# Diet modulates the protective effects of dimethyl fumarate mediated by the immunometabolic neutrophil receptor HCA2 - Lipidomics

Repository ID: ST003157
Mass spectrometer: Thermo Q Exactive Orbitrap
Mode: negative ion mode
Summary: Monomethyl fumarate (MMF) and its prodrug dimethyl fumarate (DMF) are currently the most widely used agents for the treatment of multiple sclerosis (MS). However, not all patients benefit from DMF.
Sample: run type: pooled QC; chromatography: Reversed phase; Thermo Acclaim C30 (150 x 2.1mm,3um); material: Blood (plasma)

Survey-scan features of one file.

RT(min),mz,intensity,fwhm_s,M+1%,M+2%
21.74,580.867,1.0e5,11,-,-
21.74,1010.840,9.5e4,11,-,-
21.74,537.901,9.4e4,14,-,-
21.74,648.855,9.4e4,11,-,-
21.74,616.930,9.0e4,11,-,-
21.74,565.126,9.0e4,14,21,-
21.74,673.877,8.9e4,14,-,-
21.74,918.808,8.9e4,11,-,-
21.74,497.139,8.8e4,14,27,-
21.74,796.848,8.2e4,11,-,-
21.74,698.874,8.2e4,11,-,-
21.74,633.114,7.9e4,14,-,-
21.74,741.864,7.6e4,17,-,-
21.74,837.077,7.5e4,11,-,-
21.74,716.843,7.5e4,11,-,-
21.74,784.830,7.0e4,11,-,-
21.74,701.102,6.9e4,11,-,-
21.74,986.794,6.7e4,11,-,-
21.74,568.841,6.7e4,11,-,-
21.74,630.887,6.6e4,14,-,-
21.74,769.089,6.5e4,11,-,-
21.74,315.042,6.4e4,182,10,-
21.74,429.151,6.4e4,20,24,-
21.74,524.898,6.4e4,11,-,-
21.74,684.917,6.3e4,11,-,-
21.74,636.829,6.1e4,11,-,-
21.74,752.905,6.0e4,11,-,-
21.74,512.879,6.0e4,11,-,-
21.74,864.836,5.9e4,11,-,-
21.74,1064.811,5.8e4,11,-,-
21.74,704.817,5.8e4,8,-,-
21.74,820.893,5.7e4,14,-,-
21.74,932.824,5.7e4,11,-,-
21.74,1078.826,5.7e4,11,-,-
21.74,766.861,5.6e4,11,-,-
21.74,564.937,5.4e4,11,-,-
21.74,632.925,5.4e4,14,-,-
21.74,809.852,5.0e4,17,-,-
21.74,548.942,4.9e4,14,-,-
21.74,1000.809,4.9e4,11,-,-
21.74,442.894,4.7e4,11,-,-
21.74,834.850,4.6e4,11,-,-
21.74,700.913,4.3e4,17,-,-
21.74,852.817,4.2e4,11,-,-
21.74,1054.784,4.2e4,11,-,-
21.74,1132.798,3.9e4,11,-,-
21.74,1146.816,3.9e4,11,-,-
21.74,956.869,3.7e4,11,-,-
21.74,888.882,3.7e4,11,-,-
21.74,902.838,3.7e4,14,-,-
21.74,1122.769,3.6e4,11,-,-
21.74,830.841,3.6e4,11,-,-
21.74,638.826,3.5e4,14,-,-
21.74,712.889,3.5e4,11,-,-
21.74,848.864,3.4e4,11,-,-
21.74,916.853,3.4e4,11,-,-
21.74,570.838,3.4e4,11,-,-
21.74,920.804,3.3e4,11,-,-
21.74,1068.798,3.3e4,11,-,-
21.74,496.950,3.3e4,14,-,-
21.74,662.871,3.2e4,11,-,-
21.74,780.877,3.2e4,11,-,-
21.74,594.882,3.2e4,11,-,-
21.74,694.864,3.1e4,11,-,-
21.74,1024.858,3.1e4,11,-,-
21.74,398.951,3.1e4,14,-,-
21.98,705.714,3.4e4,63,54,-
21.98,821.499,3.3e4,264,-,-
21.98,393.172,3.1e4,156,-,-
22.03,497.139,9.1e4,230,-,-
22.07,578.870,3.4e5,237,8,34
22.07,714.846,3.1e5,255,11,29
22.07,646.858,2.9e5,255,12,34
22.07,782.833,2.8e5,255,-,-
22.07,510.882,2.1e5,202,9,34
22.07,728.861,1.4e5,248,-,-
22.07,316.948,1.4e5,248,-,-
22.07,605.889,1.3e5,350,13,-
22.07,660.874,1.3e5,213,-,-
22.07,673.877,1.2e5,372,23,-
22.07,592.886,1.1e5,192,-,-
22.07,537.902,1.0e5,255,-,-
22.07,565.127,9.9e4,231,22,-
22.07,698.874,8.8e4,140,-,-
22.07,633.115,8.2e4,260,31,-
22.07,630.888,8.1e4,142,-,-
22.07,524.898,7.8e4,51,-,-
22.07,701.102,7.8e4,295,-,-
22.07,766.861,7.7e4,157,-,-
22.07,378.154,7.2e4,24,-,-
22.07,769.090,6.9e4,244,31,-
22.07,755.881,6.7e4,254,-,-
22.07,632.926,6.4e4,188,-,-
22.07,619.905,6.4e4,153,-,-
22.07,704.819,6.3e4,31,-,-
22.07,636.830,6.3e4,25,-,-
22.07,568.841,6.1e4,27,-,-
22.07,772.806,6.1e4,36,-,-
22.07,782.915,5.8e4,254,-,-
22.07,564.938,5.5e4,209,-,-
